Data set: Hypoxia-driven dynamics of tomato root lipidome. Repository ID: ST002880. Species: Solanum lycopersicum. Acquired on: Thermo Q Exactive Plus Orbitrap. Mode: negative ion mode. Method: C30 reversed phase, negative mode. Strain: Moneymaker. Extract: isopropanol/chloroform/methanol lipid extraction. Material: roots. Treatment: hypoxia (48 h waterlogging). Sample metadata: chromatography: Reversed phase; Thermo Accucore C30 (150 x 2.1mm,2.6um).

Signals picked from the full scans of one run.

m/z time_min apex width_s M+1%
386.1406 5.23 1.7e5 20 36
193.9307 5.23 9.5e4 35 -
116.8860 5.23 7.6e4 66 -
144.9163 5.26 1.0e5 79 -
131.9144 5.28 3.1e5 108 14
115.9606 5.28 1.4e5 28 -
148.9380 5.28 1.2e5 265 -
144.9800 5.28 8.3e4 30 -
112.9808 5.31 9.9e4 17 -
116.9314 5.31 8.2e4 79 -
581.1403 5.31 7.0e4 11 -
597.1890 5.31 5.2e4 24 -
453.2894 5.34 9.6e4 8 -
239.0595 5.34 5.5e4 16 -
779.4076 5.36 2.1e5 13 40
381.1664 5.36 1.2e5 17 -
893.3847 5.36 6.8e4 6 80
484.9543 5.36 5.2e4 24 -
538.1333 5.39 4.3e5 21 -
201.8585 5.39 3.5e5 167 -
256.9063 5.39 3.3e5 201 -
113.0233 5.39 2.1e5 11 -
217.8535 5.39 2.0e5 6 -
260.8990 5.39 1.9e5 107 -
198.8637 5.39 1.8e5 47 -
274.8958 5.39 1.0e5 39 -
127.0387 5.39 8.8e4 10 -
559.4731 5.39 6.5e4 17 -
540.1352 5.39 6.5e4 17 -
130.9277 5.42 4.0e5 33 -
158.9673 5.42 2.5e5 16 -
115.9152 5.42 1.7e5 50 -
194.0351 5.42 1.3e5 344 -
176.9124 5.42 6.0e4 20 -
115.9158 5.44 1.5e5 13 -
437.2058 5.44 7.5e4 22 -
144.9161 5.44 7.0e4 16 -
158.9089 5.47 1.8e5 16 -
115.8787 5.47 1.6e5 24 -
341.1426 5.47 1.6e5 24 -
112.9449 5.47 1.3e5 24 -
342.2077 5.47 7.4e4 8 -
592.2653 5.47 6.8e4 19 -
136.8904 5.50 4.6e5 79 -
135.8936 5.50 2.1e5 21 -
112.9801 5.50 1.3e5 21 -
112.9882 5.50 1.2e5 25 -
429.1951 5.50 1.2e5 11 -
496.9729 5.50 9.6e4 21 -
428.1871 5.50 6.9e4 6 -
294.9505 5.50 5.6e4 28 -
325.2386 5.52 4.2e5 21 22
158.9689 5.52 2.1e5 10 -
349.2420 5.52 1.9e5 10 -
115.9153 5.52 1.5e5 28 -
375.2754 5.52 1.2e5 8 -
265.1444 5.52 8.1e4 14 -
100.9287 5.52 5.5e4 94 -
339.2330 5.55 5.6e5 22 27
134.9206 5.55 2.4e5 94 -
377.1639 5.55 2.0e5 19 26
115.8798 5.55 1.4e5 10 -
144.9586 5.55 1.1e5 24 -
116.9237 5.55 1.1e5 74 -
116.9315 5.55 7.2e4 14 -
643.1789 5.55 6.6e4 17 -
307.9044 5.55 6.5e4 19 -
530.9339 5.55 6.2e4 21 -
150.8884 5.55 5.9e4 38 -
577.0911 5.55 5.3e4 17 -
395.1531 5.57 2.7e5 10 -
658.3908 5.57 1.8e5 8 45
422.1618 5.57 1.8e5 21 26
539.1352 5.57 1.7e5 21 -
383.2593 5.57 1.4e5 19 27
414.1273 5.57 1.0e5 19 -
498.9701 5.57 9.1e4 22 -
427.1633 5.57 8.2e4 17 -
202.8567 5.57 8.1e4 27 -
117.9238 5.60 2.1e5 251 -
159.0387 5.60 1.9e5 27 -
248.9603 5.60 1.5e5 22 -
665.3582 5.60 7.4e4 21 -
280.8983 5.60 5.9e4 25 -
306.9065 5.60 5.6e4 16 -
536.1387 5.60 5.2e4 17 -
591.2615 5.63 1.7e5 21 -
408.1611 5.63 1.1e5 24 -
112.9799 5.63 1.1e5 17 -
113.0230 5.65 2.0e5 14 -
115.8784 5.73 1.3e5 14 -
232.0436 5.73 9.9e4 73 -
100.9245 5.76 4.5e5 27 -
121.0282 5.76 2.8e5 408 -
115.9608 5.76 1.2e5 28 -
265.1445 5.79 7.6e4 8 -
341.2699 5.81 1.2e5 13 -
144.8671 5.81 5.5e4 22 -
115.9159 5.84 1.4e5 17 -
144.9283 5.87 9.6e4 79 -
193.9307 5.89 7.1e4 29 -
115.8795 5.92 1.3e5 22 -
112.9460 5.92 9.5e4 38 -
457.3174 5.92 5.2e4 22 -
299.2593 5.94 1.9e5 22 -
112.9802 5.94 1.0e5 32 -
144.9163 5.94 9.5e4 33 -
398.1404 5.94 9.3e4 19 -
144.9176 5.94 8.8e4 13 -
353.1430 5.94 6.3e4 8 -
116.9687 5.97 6.5e4 25 -
112.9976 5.97 5.8e4 9 -
448.1561 6.02 5.0e5 17 28
403.1584 6.02 2.4e5 19 31
562.1332 6.02 8.7e4 21 48
127.0388 6.05 1.1e5 44 -
303.2331 6.08 7.5e4 25 -
665.3581 6.10 1.1e5 9 33
438.1715 6.18 9.7e4 17 -
159.9818 6.18 5.4e4 32 -
115.9151 6.21 1.7e5 19 -
112.9809 6.21 1.1e5 10 -
537.3070 6.21 7.6e4 18 -
432.1610 6.21 6.1e4 28 -
471.3328 6.24 6.8e4 27 -
144.9270 6.24 6.7e4 70 -
100.9245 6.26 4.3e5 43 -
127.0388 6.26 9.5e4 59 -
130.9278 6.31 3.4e5 52 -
144.9783 6.31 8.5e4 27 -
393.1743 6.31 5.6e4 16 -
173.9253 6.34 3.2e5 57 -
432.3330 6.34 1.1e5 10 -
214.9088 6.34 5.6e4 24 -
211.0793 6.37 8.1e4 19 -
257.9085 6.42 1.8e5 22 -
631.3406 6.42 5.9e4 21 -
112.9978 6.42 5.7e4 37 -
213.9181 6.45 9.5e4 25 -
299.2593 6.45 9.3e4 13 -
301.9041 6.47 7.3e4 65 -
287.9037 6.47 6.4e4 43 -
206.8828 6.47 5.2e4 56 -
293.8699 6.50 8.4e4 30 26
163.8964 6.50 6.4e4 22 -
417.8760 6.55 3.2e5 25 45
115.9154 6.55 1.5e5 46 -
244.8486 6.55 1.0e5 59 -
116.9314 6.55 6.5e4 41 -
299.7765 6.58 5.8e4 19 -
674.3832 6.61 5.1e5 11 37
158.9080 6.63 1.5e5 6 -
306.9065 6.63 5.2e4 16 -
146.9223 6.66 3.7e5 68 -
501.3142 6.66 2.8e5 16 -
158.9813 6.66 2.4e5 19 -
398.1615 6.66 1.6e5 17 -
402.1608 6.66 1.1e5 17 -
115.9405 6.66 8.6e4 55 -
486.3518 6.66 7.3e4 22 -
533.2557 6.66 6.8e4 10 -
516.1352 6.66 6.7e4 16 -
112.9896 6.66 6.2e4 46 -
546.9466 6.66 6.1e4 16 -
512.1388 6.66 5.4e4 16 -
261.9142 6.69 1.2e5 41 -
294.9504 6.69 1.1e5 19 -
116.9312 6.69 6.8e4 40 -
491.7841 6.71 6.4e4 116 -
112.9883 6.74 1.5e5 95 -
112.9454 6.74 1.3e5 22 -
115.8791 6.74 1.3e5 24 -
116.8859 6.74 6.7e4 35 -
471.3119 6.76 1.3e5 13 -
384.1613 6.76 1.2e5 19 -
502.3175 6.76 1.1e5 14 -
579.2613 6.76 8.7e4 16 -
280.8984 6.76 8.2e4 17 -
112.9977 6.76 7.0e4 21 -
525.0038 6.76 6.0e4 17 -
514.1332 6.79 5.0e5 17 42
342.8551 6.79 4.9e5 100 -
130.9278 6.79 3.5e5 38 -
485.3487 6.79 2.5e5 22 -
158.9101 6.79 1.9e5 13 -
643.1789 6.79 1.4e5 17 55
390.1274 6.79 1.2e5 16 -
679.3737 6.79 9.8e4 10 36
334.8236 6.79 7.6e4 16 -
553.0909 6.79 7.6e4 16 -
204.9399 6.79 6.1e4 65 -
304.8316 6.79 6.0e4 17 -
410.8428 6.79 5.9e4 22 -
189.8882 6.79 5.8e4 10 -
430.1135 6.79 5.3e4 13 -
301.2386 6.82 4.2e5 17 17
341.8575 6.82 3.8e5 95 -
243.0518 6.82 3.8e5 8 -
610.3907 6.82 3.8e5 8 42
353.1640 6.82 3.4e5 10 15
371.1532 6.82 2.0e5 16 27
332.8267 6.82 1.7e5 19 -
115.9156 6.82 1.7e5 40 -
383.2595 6.82 1.7e5 25 26
220.8771 6.82 1.5e5 17 -
249.9782 6.82 1.4e5 233 -
144.9587 6.82 1.3e5 19 -
115.9601 6.82 1.3e5 11 -
314.8608 6.82 9.0e4 46 -
176.9124 6.82 8.3e4 22 -
433.1135 6.82 8.1e4 6 -
387.2478 6.82 7.6e4 14 -
331.8288 6.82 7.5e4 41 -
187.8881 6.82 7.4e4 19 -
338.8581 6.82 6.5e4 21 -
533.0330 6.82 5.9e4 8 -
162.9302 6.82 5.9e4 17 -
543.0614 6.82 5.7e4 14 -
403.1630 6.82 5.2e4 8 -
146.9223 6.85 3.7e5 11 -
248.9603 6.85 2.2e5 33 -
112.9803 6.85 1.4e5 60 -
158.9076 6.85 1.2e5 6 -
116.9683 6.85 7.1e4 33 -
468.1433 6.85 6.7e4 19 -
112.9801 6.90 1.4e5 21 -
117.9178 6.92 5.3e5 10 -
764.4511 6.92 1.2e5 24 62
144.9163 6.92 5.9e4 21 -
146.9218 6.95 3.7e5 25 -
397.1689 6.95 8.3e4 17 -
158.9895 6.95 5.7e4 22 -
112.9895 6.98 8.0e4 259 -
260.9163 7.00 5.9e4 43 -
641.4275 7.00 5.4e4 27 -
117.9178 7.03 5.4e5 16 -
113.0232 7.03 2.1e5 22 -
437.2059 7.03 8.6e4 38 -
655.1597 7.06 2.2e5 8 67
112.9804 7.06 1.3e5 25 -
410.1768 7.06 9.8e4 17 -
313.0787 7.06 8.0e4 10 -
327.2543 7.08 2.4e5 17 27
596.3937 7.08 1.7e5 19 35
500.3677 7.08 1.7e5 24 -
424.1774 7.08 1.0e5 16 -
116.9312 7.08 6.3e4 49 -
281.2488 7.11 5.0e5 16 20
540.1491 7.11 2.4e5 17 51
379.1795 7.11 8.8e4 16 26
662.4223 7.11 6.3e4 6 -
494.1593 7.11 5.2e4 16 -
112.9461 7.16 1.2e5 24 -
115.9153 7.19 1.5e5 33 -
127.0388 7.19 9.3e4 19 -
417.8760 7.22 2.5e5 46 -
144.9174 7.22 8.8e4 25 -
244.8487 7.22 7.8e4 22 -
676.3991 7.22 7.4e4 10 44
190.9205 7.24 1.1e5 94 -
144.9789 7.24 7.7e4 59 -
499.3643 7.27 5.4e5 24 -
100.9246 7.27 4.6e5 35 -
257.9086 7.27 1.6e5 17 -
210.9160 7.27 1.3e5 24 -
144.9163 7.27 8.9e4 36 -
144.9283 7.27 8.1e4 29 -
213.9182 7.27 7.4e4 21 -
163.8965 7.27 7.0e4 16 -
525.3798 7.27 5.8e4 22 -
173.9254 7.32 2.6e5 19 -
304.8986 7.32 1.5e5 19 -
115.9155 7.32 1.5e5 53 -
116.9237 7.32 1.0e5 22 -
228.9056 7.32 5.9e4 21 -
566.3464 7.32 5.3e4 14 -
301.9042 7.35 6.4e4 24 -
187.9259 7.35 5.6e4 43 -
134.9206 7.37 1.9e5 51 -
174.9254 7.37 5.9e4 14 -
823.4408 7.40 1.8e5 9 52
764.4510 7.40 6.0e4 13 -
112.9977 7.40 5.7e4 16 -
115.9153 7.43 1.5e5 41 -
112.9801 7.43 1.5e5 13 -
130.9278 7.45 2.9e5 11 -
627.4121 7.45 1.0e5 19 -
106.9171 7.48 8.5e4 303 -
116.9315 7.48 7.2e4 49 -
437.2060 7.48 5.6e4 21 -
280.8983 7.48 5.5e4 19 -
116.9682 7.51 6.3e4 54 -
226.9782 7.53 3.2e5 158 -
790.4672 7.53 2.1e5 17 43
112.9803 7.56 1.5e5 27 -
398.1768 7.56 6.3e4 16 -
112.9449 7.59 1.5e5 57 -
248.9604 7.59 1.3e5 16 -
188.1002 7.59 1.1e5 6 -
158.9086 7.59 1.1e5 35 -
146.9222 7.61 3.5e5 33 -
315.2542 7.61 9.1e4 16 -
465.3044 7.61 7.8e4 21 -
112.9977 7.61 7.7e4 19 -
158.9834 7.61 5.8e4 16 -
412.1772 7.61 5.6e4 13 -
528.1490 7.64 1.5e5 16 35
158.9676 7.64 1.4e5 40 -
112.9803 7.64 1.4e5 37 -
113.0238 7.64 1.3e5 8 -
269.2488 7.64 1.2e5 16 -
159.0405 7.64 1.1e5 11 -
403.3068 7.64 7.5e4 16 -
385.1688 7.64 7.1e4 6 -
112.9907 7.64 5.3e4 27 -
117.9178 7.66 5.3e5 35 -
211.0794 7.66 6.2e4 11 -
329.9017 7.66 6.1e4 16 -
112.9809 7.69 1.4e5 22 -
144.8660 7.72 6.7e4 126 -
341.2698 7.77 7.7e4 11 -
693.3893 7.77 5.2e4 6 -
513.3797 7.80 8.5e4 29 -
112.9977 7.80 6.6e4 19 -
641.4277 7.85 1.9e5 19 37
607.3856 7.85 1.3e5 10 33
702.4147 7.85 1.2e5 10 39
127.0388 7.85 8.4e4 26 -
100.9246 7.88 4.2e5 32 -
395.1897 7.88 1.0e5 14 -
642.3473 7.88 7.4e4 8 -
643.3499 7.88 5.3e4 10 -
596.3573 7.88 5.3e4 13 -
440.1874 7.90 1.9e5 14 21
115.9597 7.90 1.2e5 26 -
489.7883 7.96 5.5e4 62 -
142.9279 7.98 5.8e5 35 -
144.9167 7.98 7.4e4 13 -
213.9183 7.98 7.1e4 43 -
766.4671 8.01 2.6e5 19 46
322.7978 8.01 6.3e4 64 -
377.1651 8.04 6.9e4 13 -
163.8964 8.04 6.7e4 58 -
287.9037 8.04 6.4e4 27 -
100.9246 8.06 4.2e5 10 -
257.9086 8.06 1.4e5 69 -
144.9284 8.06 9.2e4 57 -
144.9789 8.06 7.0e4 57 -
130.9278 8.09 3.1e5 78 -
206.8828 8.09 7.2e4 69 -
146.9223 8.12 3.3e5 48 -
164.8946 8.12 5.8e4 64 -
610.4093 8.14 1.0e5 18 44
173.9254 8.17 3.0e5 70 -
203.8832 8.17 6.0e4 19 -
842.5557 8.20 1.2e5 24 45
627.4481 8.20 8.7e4 8 -
158.8922 8.20 6.0e4 51 -
112.9802 8.22 1.7e5 42 -
161.8930 8.22 6.5e4 26 -
379.3219 8.22 5.6e4 6 -
605.4063 8.25 1.9e5 18 50
116.8869 8.25 5.4e4 30 -
655.4433 8.28 4.9e5 10 42
115.9155 8.28 1.4e5 48 -
115.9605 8.28 1.1e5 30 -
217.8536 8.30 7.7e4 14 -
678.4145 8.33 1.1e5 19 37
643.1792 8.33 1.0e5 19 49
154.9732 8.33 7.5e4 14 -
551.1989 8.33 7.2e4 16 -
527.3954 8.33 6.9e4 24 -
112.9977 8.33 6.9e4 19 -
629.1270 8.33 5.2e4 22 -
580.3623 8.36 2.6e5 13 40
597.1890 8.36 1.1e5 18 39
707.4053 8.36 6.8e4 11 41
127.0388 8.38 9.6e4 18 -
522.3568 8.41 5.5e5 16 29
642.3897 8.44 9.5e4 16 34
116.9306 8.44 6.3e4 18 -
661.3881 8.46 1.4e5 22 55
734.4771 8.46 1.3e5 8 50
951.5325 8.46 6.8e4 8 -
825.4567 8.49 4.9e5 10 48
754.5030 8.49 1.4e5 11 47
923.5058 8.49 6.3e4 18 64
513.3797 8.52 1.1e5 18 44
112.9977 8.52 5.4e4 14 -
115.9155 8.54 1.3e5 38 -
744.4827 8.54 6.9e4 11 -
113.0230 8.57 2.3e5 21 -
115.9596 8.57 1.1e5 32 -
768.4826 8.57 1.0e5 11 -
116.9236 8.57 7.6e4 8 -
840.5399 8.57 7.3e4 27 -
144.9789 8.57 6.4e4 19 -
116.9680 8.57 5.9e4 49 -
641.4636 8.60 2.0e5 6 33
199.1692 8.60 1.3e5 10 -
